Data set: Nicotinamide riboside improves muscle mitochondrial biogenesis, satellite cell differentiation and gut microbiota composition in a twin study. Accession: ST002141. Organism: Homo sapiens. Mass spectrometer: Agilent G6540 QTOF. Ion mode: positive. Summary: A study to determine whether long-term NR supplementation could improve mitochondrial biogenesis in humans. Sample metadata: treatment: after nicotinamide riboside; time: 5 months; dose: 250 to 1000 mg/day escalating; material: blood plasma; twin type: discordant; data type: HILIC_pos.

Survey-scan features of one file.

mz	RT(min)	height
492.322	0.46	2.7e3
607.255	0.46	2.5e3
320.171	0.47	8.8e4
286.144	0.47	3.8e4
198.185	0.47	2.3e4
468.389	0.47	1.8e4
424.363	0.47	1.6e4
521.419	0.47	1.1e4
326.305	0.47	8.9e3
496.419	0.47	8.5e3
540.445	0.47	7.7e3
295.227	0.47	7.6e3
556.297	0.47	7.5e3
300.289	0.47	7.0e3
496.275	0.47	6.2e3
698.359	0.47	5.6e3
158.154	0.47	5.3e3
297.242	0.47	5.2e3
540.301	0.47	4.4e3
163.075	0.47	4.3e3
417.230	0.47	3.8e3
313.238	0.47	3.4e3
724.223	0.47	3.3e3
303.144	0.47	3.3e3
452.248	0.47	3.2e3
541.294	0.47	2.9e3
400.077	0.48	1.6e4
512.415	0.48	1.4e4
431.232	0.48	1.2e4
315.134	0.48	1.2e4
183.078	0.48	1.2e4
415.213	0.48	1.1e4
556.441	0.48	1.1e4
324.202	0.48	8.9e3
432.239	0.48	7.8e3
600.469	0.48	6.6e3
417.336	0.48	5.6e3
584.473	0.48	5.5e3
331.129	0.48	5.2e3
672.377	0.48	5.1e3
239.128	0.48	4.5e3
628.499	0.48	3.5e3
445.247	0.48	3.0e3
207.159	0.49	1.2e5
387.193	0.49	6.2e4
431.316	0.49	2.7e4
224.186	0.49	2.1e4
131.107	0.49	1.7e4
200.165	0.49	1.4e4
73.064	0.49	1.3e4
109.101	0.49	5.4e3
644.493	0.49	4.4e3
760.430	0.49	4.2e3
688.520	0.49	2.9e3
182.058	0.50	1.8e4
165.031	0.50	1.2e4
338.182	0.50	9.6e3
406.207	0.50	4.6e3
512.271	0.50	3.4e3
117.092	0.50	2.7e3
303.232	0.50	2.5e3
647.235	0.50	2.4e3
477.285	0.50	2.3e3
514.287	0.51	9.3e4
266.160	0.51	4.1e4
249.134	0.51	3.6e4
655.317	0.51	1.8e4
287.148	0.51	9.1e3
197.165	0.51	8.7e3
762.412	0.51	7.0e3
536.271	0.51	3.5e3
470.261	0.51	3.5e3
397.310	0.51	3.2e3
322.186	0.51	3.1e3
547.220	0.52	6.8e3
524.452	0.52	2.3e3
244.191	0.53	1.0e4
183.149	0.53	9.9e3
284.331	0.53	4.5e3
433.331	0.53	3.4e3
111.117	0.53	3.1e3
301.119	0.53	3.0e3
452.214	0.53	2.8e3
211.144	0.54	1.2e4
357.279	0.54	7.0e3
540.446	0.54	6.8e3
396.222	0.54	5.1e3
195.088	0.55	3.7e4
363.217	0.55	1.2e4
289.119	0.55	6.7e3
584.473	0.55	6.3e3
193.144	0.55	3.4e3
257.223	0.55	2.5e3
205.098	0.55	2.3e3
198.053	0.56	4.1e4
181.026	0.56	2.7e4
400.379	0.56	1.9e4
197.129	0.56	9.9e3
225.064	0.56	8.3e3
370.207	0.56	5.4e3
